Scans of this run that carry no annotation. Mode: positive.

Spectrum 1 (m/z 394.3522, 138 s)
- 377.327/100%
- 313.204/99%
- 295.194/34%
- 377.269/23%
- 195.121/18%
- 377.201/15%
- 394.354/15%
- 331.219/10%
- 293.008/8%
- 311.013/7%

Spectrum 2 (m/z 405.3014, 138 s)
- 398.362/100%
- 377.327/91%
- 309.279/85%
- 313.203/51%
- 405.300/46%
- 377.268/19%
- 295.195/15%
- 394.356/14%
- 336.224/12%
- 353.246/10%

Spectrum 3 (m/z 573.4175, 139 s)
- 428.374/100%
- 546.357/99%
- 487.281/38%
- 573.422/13%
- 195.035/8%
- 341.307/7%
- 453.184/6%
- 369.302/5%

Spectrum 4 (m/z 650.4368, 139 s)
- 650.438/100%
- 428.373/78%
- 546.353/71%
- 184.073/46%
- 487.281/31%
- 573.418/13%
- 471.204/7%
- 453.185/5%
- 195.033/5%
- 341.308/5%

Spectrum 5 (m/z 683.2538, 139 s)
- 650.439/100%
- 683.251/53%
- 184.072/43%
- 428.374/39%
- 546.355/38%
- 427.011/33%
- 445.021/30%
- 487.282/23%
- 650.144/17%
- 573.419/8%

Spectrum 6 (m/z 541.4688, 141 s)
- 195.035/100%
- 371.054/31%
- 541.464/23%
- 389.069/7%

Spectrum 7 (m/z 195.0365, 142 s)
- 116.967/100%
- 195.035/91%
- 88.937/17%
- 134.978/6%
- 114.952/5%

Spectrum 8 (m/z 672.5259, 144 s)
- 524.372/100%
- 672.528/56%
- 614.184/16%
- 184.072/13%
- 506.361/10%
- 655.501/7%
- 582.425/5%

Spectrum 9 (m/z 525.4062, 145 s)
- 184.073/100%
- 507.366/48%
- 185.076/24%
- 104.107/16%
- 523.720/6%
- 342.310/6%
- 105.110/5%
- 506.363/4%

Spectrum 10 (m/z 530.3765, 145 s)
- 525.376/100%
- 184.073/46%
- 530.379/42%
- 507.365/23%
- 471.307/16%
- 185.076/12%
- 342.311/5%

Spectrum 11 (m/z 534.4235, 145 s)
- 530.380/100%
- 525.378/74%
- 471.308/47%
- 534.427/27%
- 507.369/16%
- 59.063/10%
- 427.283/6%
- 341.307/6%
- 489.211/5%
- 530.215/5%

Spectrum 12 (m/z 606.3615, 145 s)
- 606.368/100%
- 530.381/74%
- 525.376/51%
- 534.430/45%
- 471.304/43%
- 546.345/13%
- 217.018/13%
- 412.053/13%
- 507.358/10%
- 218.020/8%

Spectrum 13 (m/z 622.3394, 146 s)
- 622.341/100%
- 606.365/10%
- 562.322/10%
- 506.291/8%
- 184.073/7%
- 530.384/5%
- 447.221/3%
- 534.431/3%
- 503.243/3%
- 525.378/3%

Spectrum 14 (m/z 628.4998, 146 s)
- 628.495/100%
- 622.342/79%
- 622.407/12%
- 611.473/12%
- 546.355/8%
- 562.323/7%
- 506.291/6%
- 487.283/4%
- 477.226/3%

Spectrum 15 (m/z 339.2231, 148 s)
- 339.220/100%
- 321.210/91%
- 274.975/29%
- 256.964/24%
- 292.984/13%
- 283.167/5%
- 256.160/5%
- 238.120/5%
- 59.061/4%
- 281.096/4%

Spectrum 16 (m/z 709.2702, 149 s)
- 709.270/100%
- 445.023/67%
- 427.011/43%
- 342.918/6%
- 360.928/3%

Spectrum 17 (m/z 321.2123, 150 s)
- 321.211/100%
- 256.264/58%

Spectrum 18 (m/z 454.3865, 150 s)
- 454.389/100%
- 339.222/82%
- 321.210/73%
- 256.264/6%
- 381.270/6%
- 353.236/5%

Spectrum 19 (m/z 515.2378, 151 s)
- 515.240/100%
- 454.390/39%
- 269.004/12%
- 250.993/11%
- 232.983/11%
- 321.211/8%
- 339.221/7%
- 148.889/4%
- 385.289/2%
- 146.873/2%

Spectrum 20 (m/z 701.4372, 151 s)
- 515.240/100%
- 701.441/80%
- 269.004/18%
- 454.391/12%
- 250.994/6%
- 184.074/4%
- 339.221/4%

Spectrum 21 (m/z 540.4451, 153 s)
- 540.448/100%
- 482.326/60%
- 341.306/47%
- 523.421/39%
- 464.312/15%
- 327.202/10%
- 310.310/5%
- 177.111/4%
- 480.204/4%
- 421.273/3%

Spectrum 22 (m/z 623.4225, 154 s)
- 550.388/100%
- 623.421/72%
- 435.305/16%
- 184.073/12%
- 532.378/10%
- 565.364/7%
- 59.062/5%
- 547.358/5%

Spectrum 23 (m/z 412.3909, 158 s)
- 59.063/100%
- 412.391/52%
- 354.336/36%
- 336.327/22%
- 319.300/19%
- 355.318/8%
- 301.290/6%
- 337.310/5%
- 313.271/5%
- 228.194/4%

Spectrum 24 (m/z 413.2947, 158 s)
- 413.294/100%
- 354.338/82%
- 59.063/71%
- 336.326/55%
- 319.299/43%
- 355.320/21%
- 301.289/20%
- 395.282/19%
- 377.339/14%
- 293.009/11%

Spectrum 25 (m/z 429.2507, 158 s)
- 412.390/100%
- 413.296/84%
- 413.394/31%
- 336.326/27%
- 354.336/26%
- 371.057/25%
- 367.254/23%
- 429.254/21%
- 319.300/21%
- 295.193/21%

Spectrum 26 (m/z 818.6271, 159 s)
- 695.359/100%
- 818.622/32%
- 659.288/18%
- 637.305/15%
- 581.244/9%

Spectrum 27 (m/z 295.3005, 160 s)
- 237.083/100%
- 195.036/91%
- 295.300/30%
- 279.094/26%
- 116.968/14%
- 149.022/11%
- 219.056/8%
- 201.047/7%
- 277.288/4%

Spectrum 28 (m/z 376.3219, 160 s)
- 376.320/100%
- 237.082/58%
- 195.035/46%
- 295.299/14%
- 279.094/9%
- 277.291/5%

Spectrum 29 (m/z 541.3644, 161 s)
- 376.320/100%
- 411.304/65%
- 523.357/31%
- 237.083/16%
- 195.033/9%
- 334.279/9%
- 541.367/9%
- 149.073/7%
- 295.302/5%

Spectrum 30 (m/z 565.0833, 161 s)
- 371.055/100%
- 411.304/29%
- 195.035/29%
- 376.319/19%
- 523.356/17%
- 329.008/10%
- 541.257/7%
- 310.998/6%
- 541.367/6%
- 565.085/5%

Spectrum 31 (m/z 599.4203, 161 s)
- 371.056/100%
- 599.421/53%
- 411.306/27%
- 195.037/25%
- 329.009/16%
- 523.357/11%
- 565.084/11%
- 376.318/10%
- 541.381/9%
- 310.997/9%

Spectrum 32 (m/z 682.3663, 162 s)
- 682.363/100%
- 599.423/87%
- 371.055/71%
- 411.301/41%
- 523.358/27%
- 637.311/23%
- 541.365/19%
- 329.005/15%
- 599.491/11%
- 622.045/9%

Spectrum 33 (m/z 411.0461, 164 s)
- 217.017/100%
- 391.342/47%
- 411.048/13%
- 408.368/8%
- 282.280/6%

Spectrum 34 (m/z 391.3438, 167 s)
- 149.022/100%
- 195.036/67%
- 391.342/59%
- 197.040/48%
- 196.039/41%
- 327.222/23%
- 373.060/18%
- 167.033/12%
- 309.209/11%
- 195.122/9%

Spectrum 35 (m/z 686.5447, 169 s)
- 686.542/100%
- 508.372/26%
- 669.514/18%
- 430.384/5%
- 177.112/3%
- 459.280/3%
- 184.071/2%
- 221.137/2%
- 299.293/2%
- 311.290/2%

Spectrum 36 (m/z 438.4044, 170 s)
- 438.400/100%
- 59.063/48%
- 239.148/47%
- 421.351/24%
- 380.251/6%
- 421.263/4%
- 378.250/3%
- 149.025/3%
- 177.109/3%
- 397.243/3%

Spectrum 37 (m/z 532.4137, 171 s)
- 438.402/100%
- 532.411/81%
- 239.148/43%
- 473.301/38%
- 438.373/27%
- 421.359/23%
- 473.268/17%
- 59.062/17%
- 515.366/14%
- 438.258/12%

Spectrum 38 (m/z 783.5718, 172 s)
- 783.578/100%
- 184.072/26%
- 532.384/18%
- 532.409/10%
- 532.341/9%
- 473.299/8%
- 438.405/5%
- 395.074/4%
- 723.367/3%
- 185.076/2%

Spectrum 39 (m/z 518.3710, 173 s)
- 381.300/100%
- 159.064/88%
- 488.313/83%
- 445.270/54%
- 518.370/51%
- 441.323/31%
- 501.341/9%
- 265.254/8%
- 427.262/6%

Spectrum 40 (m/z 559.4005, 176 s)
- 466.329/100%
- 294.316/27%
- 448.320/15%
- 312.325/14%

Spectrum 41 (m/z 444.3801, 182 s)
- 444.386/100%
- 59.063/46%
- 311.295/27%
- 427.308/4%
- 315.181/3%

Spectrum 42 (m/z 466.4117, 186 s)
- 449.383/100%
- 195.035/53%
- 466.411/52%
- 237.083/28%
- 239.148/14%
- 177.111/4%
- 89.060/4%

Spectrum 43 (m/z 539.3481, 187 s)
- 539.350/100%
- 449.385/26%
- 466.411/13%
- 466.327/3%
- 195.035/2%
- 239.148/2%
- 409.285/1%

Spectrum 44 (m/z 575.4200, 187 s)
- 539.347/100%
- 575.421/94%
- 387.305/28%
- 59.063/13%
- 517.368/12%
- 499.355/12%
- 449.386/7%

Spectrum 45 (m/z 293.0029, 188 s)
- 146.873/100%
- 269.003/67%
- 148.888/61%
- 250.994/58%
- 232.981/43%
- 293.005/16%
- 237.112/7%
- 274.970/5%
- 287.014/5%
- 149.026/4%

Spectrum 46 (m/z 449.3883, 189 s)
- 327.288/100%
- 253.253/18%
- 345.300/15%
- 367.281/10%
- 271.263/7%

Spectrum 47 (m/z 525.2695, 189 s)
- 465.250/100%
- 327.288/35%
- 525.272/35%
- 391.213/20%
- 367.281/17%
- 345.302/8%
- 449.268/6%
- 213.002/6%
- 507.372/5%
- 389.259/5%

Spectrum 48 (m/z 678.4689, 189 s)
- 465.250/100%
- 618.186/95%
- 678.471/74%
- 184.073/30%
- 525.272/29%
- 525.376/22%
- 391.213/17%
- 617.184/14%
- 367.283/8%
- 559.168/6%

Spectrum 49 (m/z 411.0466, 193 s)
- 217.017/100%
- 341.235/32%
- 323.226/15%
- 411.046/13%

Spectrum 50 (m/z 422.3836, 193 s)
- 217.017/100%
- 341.238/21%
- 411.045/19%
- 323.226/13%
- 405.355/13%

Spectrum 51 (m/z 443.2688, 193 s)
- 443.268/100%
- 309.208/77%
- 217.017/67%
- 341.236/51%
- 327.221/48%
- 323.225/38%
- 411.049/20%
- 405.355/18%
- 383.250/15%
- 383.276/5%

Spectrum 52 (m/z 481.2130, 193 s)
- 327.220/100%
- 443.269/95%
- 309.210/51%
- 341.237/49%
- 323.225/24%
- 217.019/23%
- 481.215/20%
- 383.250/18%
- 411.049/14%
- 345.237/12%

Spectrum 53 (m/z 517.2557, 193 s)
- 443.267/100%
- 327.223/98%
- 517.254/94%
- 481.222/51%
- 341.236/39%
- 309.210/32%
- 232.981/24%
- 217.017/23%
- 481.343/22%
- 323.222/20%

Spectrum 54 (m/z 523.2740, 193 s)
- 517.255/100%
- 443.270/69%
- 327.221/42%
- 239.000/37%
- 341.238/28%
- 523.273/24%
- 309.211/23%
- 217.019/19%
- 269.002/18%
- 481.222/18%

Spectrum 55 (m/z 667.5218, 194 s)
- 667.519/100%
- 517.256/29%
- 327.220/26%
- 309.209/21%
- 443.270/15%
- 238.999/14%
- 269.007/9%
- 341.237/9%
- 523.281/8%
- 383.247/6%

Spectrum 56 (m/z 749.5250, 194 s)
- 711.285/100%
- 445.020/99%
- 667.515/77%
- 427.011/44%
- 711.482/23%
- 367.283/23%
- 327.221/21%
- 689.498/20%
- 517.253/18%
- 749.522/17%

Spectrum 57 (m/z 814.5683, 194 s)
- 814.559/100%
- 711.285/26%
- 184.073/21%
- 445.023/20%
- 667.522/17%
- 796.550/12%
- 689.499/11%
- 749.519/10%
- 711.487/6%
- 427.008/4%

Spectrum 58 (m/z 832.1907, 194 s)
- 814.560/100%
- 832.190/51%
- 796.545/11%
- 184.072/9%
- 656.165/9%
- 711.288/9%
- 638.154/5%
- 445.022/5%
- 667.513/4%

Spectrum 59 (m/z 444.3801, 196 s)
- 444.380/100%
- 59.063/83%
- 328.225/9%
- 310.214/5%
- 342.239/4%

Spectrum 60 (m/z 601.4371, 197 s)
- 601.437/100%
- 413.320/29%
- 525.373/11%
- 543.383/11%
- 59.063/8%
- 444.379/4%
- 336.290/3%

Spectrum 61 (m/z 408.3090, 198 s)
- 269.004/100%
- 311.013/58%
- 250.178/56%
- 250.994/48%
- 236.164/41%
- 334.309/39%
- 148.888/35%
- 317.287/29%
- 245.173/28%
- 244.195/28%

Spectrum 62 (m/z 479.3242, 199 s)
- 413.318/100%
- 413.260/63%
- 269.002/32%
- 311.016/27%
- 353.238/20%
- 59.063/20%
- 336.290/19%
- 250.994/15%
- 297.211/13%
- 371.244/11%

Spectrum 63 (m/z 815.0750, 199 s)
- 565.365/100%
- 371.056/59%
- 621.041/24%
- 603.033/23%
- 195.036/16%
- 797.061/16%
- 815.070/11%
- 413.320/10%
- 329.009/8%
- 427.013/8%

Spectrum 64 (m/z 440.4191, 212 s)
- 440.423/100%
- 422.344/86%
- 59.063/44%
- 380.255/32%
- 405.374/31%
- 423.388/17%
- 412.325/11%
- 423.351/10%
- 164.107/8%
- 399.250/4%

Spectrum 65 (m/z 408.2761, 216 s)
- 408.278/100%
- 149.022/96%
- 391.284/54%
- 366.269/42%
- 279.160/22%
- 348.258/17%
- 391.353/12%
- 167.032/12%
- 195.035/11%
- 197.042/9%

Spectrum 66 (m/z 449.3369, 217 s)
- 408.279/100%
- 59.062/66%
- 366.270/49%
- 449.335/31%
- 391.276/10%
- 391.346/10%
- 348.261/10%
- 255.003/10%
- 195.035/8%
- 431.020/7%

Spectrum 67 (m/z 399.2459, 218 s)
- 399.250/100%
- 299.162/34%
- 338.968/33%
- 199.072/30%
- 274.975/11%
- 59.063/8%
- 256.966/7%
- 292.984/5%
- 381.331/5%
- 175.014/4%

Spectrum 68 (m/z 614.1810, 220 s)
- 614.180/100%
- 555.168/14%
- 399.252/12%
- 299.161/3%
- 338.964/3%
- 399.317/3%
- 496.154/2%
- 612.244/2%
- 399.342/2%
- 381.306/1%

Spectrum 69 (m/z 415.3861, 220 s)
- 59.064/100%
- 415.389/30%
- 397.294/14%
- 221.088/13%
- 274.974/11%
- 256.984/10%
- 355.233/6%
- 354.968/6%
- 195.036/6%
- 310.999/6%

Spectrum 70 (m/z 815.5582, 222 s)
- 815.563/100%
- 184.073/23%
- 796.549/18%
- 797.553/15%
- 603.028/5%
- 797.058/4%
- 621.042/3%
- 620.182/2%
- 185.076/2%
- 445.023/2%

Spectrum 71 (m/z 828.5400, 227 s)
- 828.543/100%
- 788.546/75%
- 184.072/17%

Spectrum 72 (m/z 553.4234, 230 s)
- 553.421/100%
- 336.327/45%
- 319.300/25%
- 59.063/19%
- 301.288/8%
- 217.018/2%

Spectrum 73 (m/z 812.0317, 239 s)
- 618.184/100%
- 617.181/56%
- 618.005/52%
- 812.033/14%
- 439.343/11%
- 616.175/9%
- 333.317/6%
- 351.327/6%
- 441.986/6%
- 184.072/6%

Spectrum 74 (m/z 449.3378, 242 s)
- 59.063/100%
- 449.340/65%

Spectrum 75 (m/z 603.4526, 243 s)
- 413.267/100%
- 603.454/100%
- 415.336/30%
- 59.062/14%
- 527.388/14%
- 545.399/12%
- 391.283/10%
- 301.142/7%
- 311.016/6%
- 269.004/6%

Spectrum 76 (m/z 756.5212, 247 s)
- 184.072/100%
- 279.093/52%
- 219.056/21%
- 738.516/18%
- 149.023/15%
- 597.485/8%
- 201.044/7%
- 754.159/7%
- 678.152/7%
- 615.483/6%

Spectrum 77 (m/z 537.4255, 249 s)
- 537.426/100%
- 479.374/97%
- 419.353/38%
- 59.063/33%
- 461.362/22%
- 335.260/8%
- 279.198/7%
- 307.227/6%

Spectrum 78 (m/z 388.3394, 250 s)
- 371.317/100%
- 129.054/35%
- 259.189/32%
- 241.180/25%
- 147.064/21%
- 111.044/9%
- 101.060/7%
- 71.087/5%
- 388.345/5%

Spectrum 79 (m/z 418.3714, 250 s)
- 371.316/100%
- 259.189/24%
- 241.181/15%
- 401.342/12%
- 418.371/6%
- 388.345/5%

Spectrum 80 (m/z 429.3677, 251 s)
- 371.053/100%
- 195.035/63%
- 371.314/62%
- 59.062/55%
- 429.370/32%
- 401.336/23%
- 259.192/12%
- 329.006/12%
- 418.372/9%
- 235.072/6%

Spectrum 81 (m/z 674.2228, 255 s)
- 616.177/100%
- 614.182/22%
- 674.232/18%
- 463.378/14%
- 557.161/6%

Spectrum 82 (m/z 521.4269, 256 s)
- 369.385/100%
- 324.326/70%
- 521.432/38%
- 59.063/10%

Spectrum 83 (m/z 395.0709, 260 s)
- 383.290/100%
- 201.044/94%
- 395.074/70%
- 383.318/43%
- 219.053/28%
- 140.985/11%
- 383.346/8%
- 158.999/8%
- 377.277/5%
- 59.062/5%

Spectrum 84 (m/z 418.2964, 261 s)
- 217.017/100%
- 377.272/38%
- 411.044/14%
- 395.283/5%
- 383.289/4%

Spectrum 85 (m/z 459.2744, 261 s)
- 377.272/100%
- 217.017/67%
- 459.278/31%
- 411.046/15%
- 395.283/11%
- 395.079/10%
- 383.287/5%

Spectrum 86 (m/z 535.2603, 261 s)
- 377.273/100%
- 459.274/49%
- 217.017/33%
- 395.283/19%
- 535.267/18%
- 411.046/9%
- 418.298/4%

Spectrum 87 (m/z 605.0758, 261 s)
- 217.017/100%
- 411.047/79%
- 377.272/22%
- 535.259/17%
- 459.274/13%
- 587.053/7%

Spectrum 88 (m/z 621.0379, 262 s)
- 621.041/100%
- 217.017/85%
- 411.046/80%
- 603.031/68%
- 445.022/56%
- 427.011/49%
- 605.070/17%
- 587.051/13%
- 342.916/11%
- 429.044/9%

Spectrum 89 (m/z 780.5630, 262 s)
- 621.043/100%
- 445.023/83%
- 603.030/48%
- 427.010/32%
- 184.072/31%
- 411.046/28%
- 441.988/16%
- 342.916/14%
- 762.509/12%
- 217.016/12%

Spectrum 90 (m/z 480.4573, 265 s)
- 429.375/100%
- 371.055/76%
- 480.454/76%
- 195.036/25%
- 59.063/25%
- 312.325/25%
- 329.012/10%
- 301.062/8%
- 420.328/7%
- 429.251/7%

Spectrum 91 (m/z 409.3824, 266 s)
- 385.274/100%
- 385.346/21%
- 367.336/15%
- 409.379/7%

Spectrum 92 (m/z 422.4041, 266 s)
- 385.274/100%
- 422.404/20%
- 405.371/18%
- 409.372/16%
- 385.345/16%
- 409.296/9%
- 195.036/9%
- 367.333/8%
- 59.064/8%
- 409.342/6%

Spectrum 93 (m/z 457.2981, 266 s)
- 385.275/100%
- 396.982/38%
- 422.407/28%
- 405.369/26%
- 457.304/24%
- 367.338/20%
- 332.994/18%
- 59.064/17%
- 385.347/15%
- 422.331/14%

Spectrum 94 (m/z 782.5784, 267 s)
- 772.553/100%
- 782.570/47%
- 184.073/18%

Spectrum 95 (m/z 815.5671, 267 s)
- 815.564/100%
- 782.570/75%
- 772.551/59%
- 184.073/24%
- 621.041/3%

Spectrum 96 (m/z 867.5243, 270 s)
- 338.343/100%
- 385.273/37%
- 867.521/28%
- 675.678/24%
- 321.317/23%
- 303.306/14%

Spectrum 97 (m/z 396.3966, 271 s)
- 59.064/100%
- 321.315/85%
- 396.395/13%
- 303.304/7%
- 149.022/5%

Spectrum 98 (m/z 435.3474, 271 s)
- 321.315/100%
- 435.348/44%
- 396.399/40%
- 153.055/14%
- 303.306/13%
- 295.189/12%
- 321.239/8%
- 149.021/7%
- 379.284/7%
- 337.234/6%

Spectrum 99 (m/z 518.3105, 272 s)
- 360.324/100%
- 518.317/77%
- 321.316/61%
- 435.347/53%
- 180.978/28%
- 396.396/26%
- 394.305/11%
- 458.286/11%
- 435.372/11%
- 263.197/9%

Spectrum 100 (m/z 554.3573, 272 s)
- 217.018/100%
- 518.315/33%
- 360.324/31%
- 554.357/13%
- 435.346/9%
- 396.393/8%
- 518.432/6%
- 321.313/4%

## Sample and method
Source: Rattus norvegicus
Study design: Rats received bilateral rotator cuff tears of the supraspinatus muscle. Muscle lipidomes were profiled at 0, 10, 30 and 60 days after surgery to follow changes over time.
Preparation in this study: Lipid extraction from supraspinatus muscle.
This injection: health: rotator cuff tear; material: supraspinatus muscle; setting: left shoulder; time: 30 days after surgery
Data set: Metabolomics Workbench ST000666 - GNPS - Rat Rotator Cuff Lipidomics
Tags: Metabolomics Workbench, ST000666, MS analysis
